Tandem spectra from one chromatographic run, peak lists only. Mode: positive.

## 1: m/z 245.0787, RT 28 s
70.027 / 5 | 84.008 / 5
84.045 / 5 | 110.040 / 6
125.041 / 44 | 153.076 / 12
181.074 / 100 | 182.077 / 7

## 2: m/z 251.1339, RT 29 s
70.026 / 4 | 82.016 / 3
93.010 / 3 | 98.027 / 10
110.040 / 47 | 122.066 / 3
125.041 / 22 | 166.037 / 3
167.094 / 32 | 178.111 / 15
194.107 / 6 | 195.092 / 100
196.095 / 4 | 223.137 / 3
251.134 / 8

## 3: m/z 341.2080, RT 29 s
70.026 / 32 | 84.044 / 16
86.061 / 4 | 98.027 / 12
110.040 / 28 | 126.025 / 7
129.074 / 29 | 130.057 / 23
136.048 / 8 | 141.074 / 4
146.032 / 4 | 147.086 / 47
156.052 / 9 | 167.093 / 7
181.074 / 9 | 181.109 / 4
187.077 / 11 | 195.091 / 11
209.107 / 7 | 215.073 / 9
226.137 / 18 | 227.094 / 5
227.118 / 4 | 243.070 / 4
244.148 / 100 | 245.151 / 15
249.082 / 4 | 341.208 / 18

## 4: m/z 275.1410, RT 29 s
70.026 / 10 | 84.045 / 14
86.061 / 6 | 91.019 / 29
92.023 / 3 | 107.016 / 7
110.039 / 5 | 119.019 / 25
120.050 / 9 | 129.073 / 39
136.048 / 100 | 137.051 / 7
146.034 / 4 | 147.017 / 6
173.104 / 11 | 175.063 / 11
186.106 / 3 | 187.085 / 64
188.088 / 4 | 231.131 / 6
259.128 / 16 | 260.131 / 5

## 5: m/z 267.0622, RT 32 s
70.026 / 17 | 84.009 / 10
84.045 / 30 | 86.062 / 12
98.027 / 21 | 107.017 / 53
110.039 / 96 | 113.040 / 16
120.051 / 67 | 122.039 / 10
129.073 / 22 | 130.973 / 58
136.048 / 40 | 138.100 / 10
141.037 / 13 | 148.987 / 53
156.051 / 10 | 166.061 / 12
166.098 / 16 | 175.097 / 12
176.032 / 100 | 176.985 / 22
183.126 / 60 | 203.058 / 93
204.061 / 10 | 211.124 / 88
252.036 / 12 | 267.061 / 97

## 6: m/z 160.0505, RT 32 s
115.023 / 21 | 117.027 / 17
130.036 / 100 | 131.042 / 8
132.052 / 25 | 142.037 / 7
143.046 / 27 | 158.034 / 5
160.051 / 38

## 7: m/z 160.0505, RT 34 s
115.023 / 23 | 117.027 / 17
130.036 / 100 | 131.041 / 13
132.052 / 24 | 142.038 / 7
143.046 / 35 | 158.034 / 4
160.050 / 40

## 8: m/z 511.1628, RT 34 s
203.059 / 22 | 204.061 / 3
267.062 / 100 | 268.066 / 16
269.060 / 5

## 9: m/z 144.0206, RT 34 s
80.012 / 5 | 98.993 / 4
111.990 / 30 | 112.998 / 100
114.002 / 5 | 126.008 / 23
144.021 / 21

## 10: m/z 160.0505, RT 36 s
103.021 / 3 | 115.023 / 24
117.026 / 19 | 130.036 / 100
131.041 / 8 | 132.052 / 26
142.037 / 8 | 143.045 / 32
158.035 / 4 | 160.050 / 40

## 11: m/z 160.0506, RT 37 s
103.021 / 4 | 115.023 / 25
117.027 / 18 | 130.036 / 100
131.041 / 11 | 132.052 / 25
142.037 / 7 | 143.046 / 32
144.049 / 3 | 158.034 / 4
160.050 / 40

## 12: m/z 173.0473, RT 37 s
103.022 / 13 | 128.020 / 18
129.027 / 7 | 130.036 / 100
131.040 / 6 | 133.024 / 4
145.049 / 61 | 146.033 / 11
146.052 / 4 | 173.047 / 61

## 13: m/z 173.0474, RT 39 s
103.021 / 14 | 128.020 / 17
129.027 / 5 | 130.036 / 100
131.040 / 5 | 133.024 / 8
145.049 / 63 | 146.033 / 12
161.021 / 3 | 173.047 / 63

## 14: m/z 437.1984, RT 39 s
70.027 / 15 | 86.061 / 5
110.039 / 16 | 136.048 / 77
137.052 / 7 | 156.051 / 23
173.104 / 3 | 201.102 / 5
203.082 / 100 | 204.086 / 12
207.093 / 23 | 211.087 / 5
230.096 / 6 | 235.095 / 3
435.226 / 6

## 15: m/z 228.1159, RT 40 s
70.027 / 6 | 84.045 / 6
85.004 / 25 | 86.061 / 12
96.046 / 10 | 110.040 / 4
113.003 / 11 | 113.076 / 66
124.046 / 3 | 141.075 / 100
142.077 / 5 | 169.073 / 17
181.075 / 3 | 211.087 / 13

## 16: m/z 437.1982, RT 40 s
70.026 / 18 | 86.061 / 5
110.040 / 15 | 136.048 / 78
137.051 / 8 | 156.051 / 17
201.103 / 3 | 203.082 / 100
204.086 / 11 | 207.092 / 22
208.098 / 3 | 211.088 / 3
230.096 / 4 | 235.098 / 3
435.226 / 6

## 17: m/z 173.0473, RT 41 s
103.021 / 13 | 128.020 / 22
129.026 / 8 | 130.036 / 100
131.039 / 4 | 133.024 / 6
145.049 / 60 | 146.033 / 11
161.021 / 6 | 173.047 / 67

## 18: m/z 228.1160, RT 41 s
70.026 / 7 | 84.045 / 5
85.004 / 28 | 86.061 / 14
96.047 / 11 | 110.039 / 3
113.003 / 10 | 113.076 / 60
114.079 / 3 | 124.047 / 5
141.075 / 100 | 142.077 / 5
169.073 / 16 | 211.088 / 15

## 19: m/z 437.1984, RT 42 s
70.027 / 14 | 86.060 / 4
110.039 / 19 | 136.048 / 72
137.051 / 9 | 156.051 / 19
203.082 / 100 | 204.085 / 9
207.092 / 19 | 208.095 / 3
230.096 / 4 | 435.225 / 6

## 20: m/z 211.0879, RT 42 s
70.026 / 44 | 84.045 / 28
85.004 / 40 | 86.061 / 47
96.047 / 14 | 98.025 / 28
98.064 / 12 | 110.039 / 47
113.003 / 14 | 113.076 / 95
114.059 / 19 | 122.055 / 10
122.994 / 13 | 123.062 / 22
129.073 / 8 | 130.972 / 21
134.995 / 15 | 135.063 / 18
138.099 / 50 | 141.074 / 100
146.033 / 10 | 147.065 / 11
149.080 / 18 | 153.039 / 9
154.048 / 64 | 155.128 / 9
156.050 / 12 | 183.126 / 31

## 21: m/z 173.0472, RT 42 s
103.021 / 10 | 128.020 / 19
129.028 / 5 | 130.036 / 100
131.040 / 3 | 133.023 / 6
145.049 / 58 | 146.033 / 11
155.035 / 3 | 173.047 / 55

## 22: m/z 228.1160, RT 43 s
70.026 / 6 | 84.045 / 5
85.004 / 29 | 86.061 / 13
96.047 / 13 | 113.004 / 10
113.076 / 64 | 114.078 / 4
124.046 / 5 | 141.075 / 100
142.078 / 6 | 169.073 / 15
211.088 / 15

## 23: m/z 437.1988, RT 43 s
70.026 / 17 | 86.060 / 9
110.040 / 29 | 119.018 / 4
120.050 / 3 | 136.048 / 83
137.052 / 10 | 156.051 / 30
157.055 / 5 | 203.082 / 100
204.085 / 12 | 207.092 / 22
211.088 / 5 | 230.095 / 8
235.097 / 5 | 322.177 / 6
435.227 / 6

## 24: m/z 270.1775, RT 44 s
70.026 / 3 | 84.045 / 3
86.061 / 5 | 98.026 / 26
105.037 / 4 | 110.038 / 7
113.076 / 5 | 130.974 / 7
138.100 / 13 | 141.074 / 12
148.986 / 4 | 166.098 / 15
183.126 / 72 | 184.130 / 9
211.124 / 100 | 212.127 / 10
253.148 / 6 | 270.176 / 15

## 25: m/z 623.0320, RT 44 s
269.922 / 4 | 289.931 / 7
329.946 / 4 | 331.942 / 12
351.950 / 8 | 353.947 / 4
393.963 / 20 | 395.958 / 5
413.969 / 13 | 415.967 / 13
455.982 / 18 | 457.978 / 6
475.989 / 22 | 477.985 / 35
540.004 / 100 | 541.005 / 8
558.014 / 30 | 623.031 / 86

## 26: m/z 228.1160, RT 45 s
70.026 / 3 | 84.045 / 5
85.004 / 28 | 86.061 / 9
96.047 / 11 | 113.003 / 8
113.076 / 59 | 124.046 / 4
141.075 / 100 | 142.078 / 5
169.073 / 16 | 211.087 / 15

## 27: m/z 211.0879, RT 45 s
69.031 / 8 | 70.026 / 25
84.045 / 22 | 85.004 / 63
86.061 / 52 | 96.046 / 27
98.027 / 23 | 110.040 / 29
113.004 / 10 | 113.076 / 100
114.060 / 13 | 116.981 / 7
121.047 / 9 | 122.992 / 9
123.062 / 26 | 125.041 / 9
130.974 / 9 | 133.049 / 7
134.995 / 16 | 135.063 / 19
138.100 / 33 | 141.075 / 99
147.066 / 9 | 149.080 / 14
153.040 / 8 | 154.048 / 45
155.054 / 10 | 183.126 / 18

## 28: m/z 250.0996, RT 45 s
70.027 / 5 | 82.016 / 8
83.025 / 3 | 84.045 / 12
86.061 / 5 | 93.009 / 5
95.026 / 7 | 110.040 / 100
111.041 / 6 | 120.051 / 4
125.042 / 3 | 138.039 / 4
146.033 / 3 | 166.037 / 5
178.110 / 19 | 195.091 / 4
223.136 / 4 | 231.106 / 3
234.107 / 4

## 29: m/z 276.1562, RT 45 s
70.026 / 7 | 84.045 / 34
91.019 / 84 | 103.021 / 10
110.040 / 14 | 112.045 / 20
113.004 / 17 | 120.051 / 100
121.055 / 8 | 129.073 / 7
130.037 / 24 | 136.048 / 15
146.034 / 8 | 147.066 / 11
157.050 / 5 | 158.034 / 5
168.062 / 10 | 175.063 / 98
176.067 / 9 | 186.106 / 48
187.108 / 7 | 203.061 / 10
204.069 / 5 | 214.103 / 8
231.131 / 42 | 259.127 / 94
260.133 / 9 | 276.154 / 12

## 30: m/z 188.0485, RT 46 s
91.020 / 22 | 115.023 / 44
116.029 / 9 | 117.027 / 20
118.035 / 100 | 119.038 / 6
128.021 / 4 | 142.038 / 28
143.046 / 75 | 144.053 / 24
146.033 / 30 | 155.035 / 3
170.036 / 10

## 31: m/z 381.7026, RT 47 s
84.007 / 3 | 84.045 / 4
91.019 / 5 | 110.039 / 4
119.019 / 10 | 128.052 / 4
129.036 / 4 | 129.073 / 37
136.048 / 100 | 137.051 / 9
146.066 / 4 | 147.017 / 11
156.051 / 5 | 181.074 / 15
211.098 / 5 | 215.119 / 29
216.121 / 4 | 239.096 / 6
239.133 / 13 | 240.117 / 14
343.225 / 5 | 367.198 / 4

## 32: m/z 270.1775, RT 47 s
84.045 / 3 | 86.061 / 5
98.026 / 20 | 110.040 / 5
113.076 / 5 | 130.973 / 6
138.100 / 12 | 141.075 / 13
166.098 / 16 | 183.127 / 67
184.129 / 8 | 211.124 / 100
212.128 / 8 | 253.150 / 5
270.177 / 16

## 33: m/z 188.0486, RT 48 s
91.019 / 26 | 115.023 / 44
116.029 / 9 | 117.028 / 21
118.035 / 100 | 119.038 / 5
128.021 / 4 | 142.038 / 29
143.046 / 79 | 144.053 / 24
146.033 / 31 | 155.035 / 4
170.036 / 8

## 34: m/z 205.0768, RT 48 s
91.020 / 8 | 115.023 / 19
117.028 / 14 | 118.035 / 100
119.038 / 5 | 130.036 / 17
132.052 / 27 | 142.038 / 22
143.046 / 42 | 144.054 / 39
146.033 / 87 | 147.037 / 5
159.066 / 13 | 170.036 / 18
188.048 / 11

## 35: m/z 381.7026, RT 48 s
70.026 / 4 | 84.008 / 4
84.044 / 4 | 91.019 / 7
110.039 / 3 | 119.019 / 11
128.053 / 3 | 129.036 / 4
129.073 / 36 | 130.075 / 4
136.048 / 100 | 137.051 / 11
146.065 / 3 | 147.017 / 12
156.051 / 4 | 181.075 / 12
211.097 / 5 | 215.120 / 30
239.095 / 5 | 239.133 / 12
240.116 / 15 | 343.224 / 3
367.200 / 3

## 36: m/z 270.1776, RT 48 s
84.045 / 4 | 86.061 / 5
98.026 / 26 | 110.038 / 5
113.076 / 6 | 130.972 / 4
138.100 / 13 | 141.075 / 13
165.114 / 3 | 166.098 / 17
183.127 / 72 | 184.130 / 8
211.124 / 100 | 212.127 / 9
253.149 / 6 | 270.178 / 18

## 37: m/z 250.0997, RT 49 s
70.026 / 41 | 83.023 / 11
84.009 / 9 | 84.044 / 52
86.059 / 6 | 93.010 / 6
98.026 / 7 | 110.039 / 100
111.042 / 10 | 112.960 / 8
120.051 / 21 | 125.042 / 8
130.973 / 20 | 131.041 / 8
136.047 / 10 | 148.987 / 18
156.051 / 20 | 158.035 / 13
159.037 / 19 | 166.038 / 6
167.097 / 9 | 176.094 / 10
178.112 / 13 | 191.002 / 8
195.092 / 23 | 202.084 / 6
231.106 / 10 | 235.100 / 7

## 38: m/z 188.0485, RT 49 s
91.019 / 25 | 115.023 / 39
116.029 / 8 | 117.027 / 19
118.035 / 100 | 119.038 / 5
128.021 / 5 | 142.038 / 26
143.046 / 70 | 144.053 / 22
146.033 / 30 | 170.036 / 10

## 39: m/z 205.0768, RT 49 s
91.019 / 8 | 115.023 / 20
116.028 / 3 | 117.028 / 15
118.034 / 100 | 119.038 / 5
130.036 / 17 | 132.052 / 27
142.038 / 22 | 143.046 / 46
144.053 / 38 | 146.033 / 83
147.036 / 4 | 159.066 / 14
170.036 / 18 | 188.048 / 10

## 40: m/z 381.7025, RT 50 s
70.026 / 3 | 84.008 / 5
84.045 / 4 | 91.019 / 5
110.040 / 4 | 119.019 / 10
129.036 / 4 | 129.073 / 35
130.076 / 3 | 136.047 / 100
137.051 / 9 | 146.066 / 3
147.018 / 9 | 156.051 / 6
181.074 / 11 | 211.094 / 4
215.120 / 27 | 216.121 / 4
239.097 / 6 | 239.133 / 17
240.117 / 15 | 343.224 / 3
367.203 / 3

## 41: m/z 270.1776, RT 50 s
84.045 / 4 | 86.061 / 5
98.026 / 24 | 110.037 / 4
113.076 / 8 | 130.973 / 5
138.100 / 13 | 141.075 / 12
148.985 / 4 | 166.098 / 16
183.127 / 75 | 184.130 / 7
211.124 / 100 | 212.127 / 9
253.149 / 5 | 270.177 / 14

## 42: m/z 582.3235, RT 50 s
84.045 / 8 | 129.037 / 4
129.073 / 100 | 130.077 / 8
215.119 / 49 | 216.123 / 7
240.081 / 5 | 240.117 / 19
343.222 / 6 | 351.156 / 7
368.183 / 7 | 465.239 / 7
582.323 / 47

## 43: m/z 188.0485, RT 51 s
91.019 / 29 | 115.023 / 41
116.028 / 8 | 117.027 / 19
118.035 / 100 | 119.038 / 5
128.021 / 5 | 142.038 / 28
143.046 / 72 | 144.053 / 23
146.033 / 27 | 155.035 / 3
170.036 / 9

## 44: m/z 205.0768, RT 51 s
91.019 / 8 | 115.023 / 20
116.028 / 3 | 117.028 / 15
118.035 / 100 | 119.038 / 5
130.036 / 17 | 132.052 / 27
142.038 / 22 | 143.046 / 43
144.053 / 39 | 146.033 / 88
147.037 / 4 | 159.067 / 13
170.036 / 17 | 188.048 / 11

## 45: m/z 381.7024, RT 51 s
70.027 / 4 | 84.008 / 4
84.045 / 5 | 91.020 / 8
101.039 / 3 | 110.040 / 8
119.018 / 11 | 129.037 / 6
129.073 / 37 | 136.047 / 100
137.051 / 9 | 146.065 / 6
147.018 / 11 | 156.051 / 9
181.074 / 14 | 211.093 / 5
215.119 / 33 | 216.123 / 4
239.095 / 5 | 239.133 / 15
240.117 / 17 | 257.107 / 4
292.115 / 5 | 343.221 / 5
351.157 / 5 | 367.200 / 4

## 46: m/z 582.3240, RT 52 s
84.045 / 9 | 129.037 / 5
129.073 / 100 | 130.077 / 9
212.083 / 4 | 215.120 / 47
216.123 / 6 | 240.082 / 5
240.117 / 19 | 343.223 / 8
351.157 / 8 | 368.184 / 7
465.241 / 7 | 582.323 / 47

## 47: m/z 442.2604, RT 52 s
70.027 / 20 | 86.061 / 14
130.021 / 8 | 133.032 / 11
147.050 / 25 | 169.110 / 6
173.105 / 17 | 185.143 / 10
197.106 / 4 | 211.088 / 3
213.068 / 25 | 227.084 / 9
229.135 / 3 | 230.095 / 100
231.099 / 12 | 244.112 / 51
245.115 / 5

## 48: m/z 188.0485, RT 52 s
91.019 / 23 | 115.023 / 43
116.028 / 7 | 117.027 / 20
118.035 / 100 | 119.037 / 4
127.025 / 3 | 128.021 / 3
142.038 / 26 | 143.046 / 71
144.053 / 21 | 146.033 / 27
155.035 / 3 | 170.036 / 10

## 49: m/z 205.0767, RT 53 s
91.019 / 9 | 115.023 / 21
117.027 / 15 | 118.035 / 100
119.038 / 5 | 130.036 / 17
132.052 / 27 | 142.038 / 23
143.046 / 45 | 144.053 / 40
146.033 / 86 | 147.037 / 4
159.066 / 14 | 170.036 / 18
188.048 / 12

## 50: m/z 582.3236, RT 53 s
84.045 / 7 | 129.037 / 5
129.073 / 100 | 130.076 / 9
215.119 / 42 | 216.123 / 5
240.080 / 4 | 240.117 / 17
343.223 / 9 | 351.158 / 8
368.184 / 6 | 465.241 / 6
582.323 / 40

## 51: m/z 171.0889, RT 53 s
70.028 / 5 | 72.007 / 5
72.042 / 19 | 85.004 / 7
86.061 / 12 | 97.030 / 7
98.063 / 33 | 100.041 / 11
113.003 / 18 | 114.011 / 13
114.063 / 9 | 115.023 / 100
116.026 / 9 | 123.024 / 5
128.026 / 16 | 129.028 / 6
130.037 / 18 | 131.040 / 6
134.036 / 5 | 140.022 / 10
141.075 / 5 | 142.037 / 22
143.039 / 9 | 145.049 / 10
159.043 / 8 | 168.045 / 6
169.052 / 8 | 171.089 / 7

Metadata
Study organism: Skin microbe isolates
Acquired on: impact HD
Study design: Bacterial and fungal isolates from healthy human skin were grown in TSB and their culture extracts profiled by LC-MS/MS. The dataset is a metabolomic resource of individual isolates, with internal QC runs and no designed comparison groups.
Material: culture extract of skin isolate
Setting: human skin isolate
Extract: SPE HLB, 100% MeOH elution
Medium: TSB
Project: Human Skin Microbiome Isolates
Tags: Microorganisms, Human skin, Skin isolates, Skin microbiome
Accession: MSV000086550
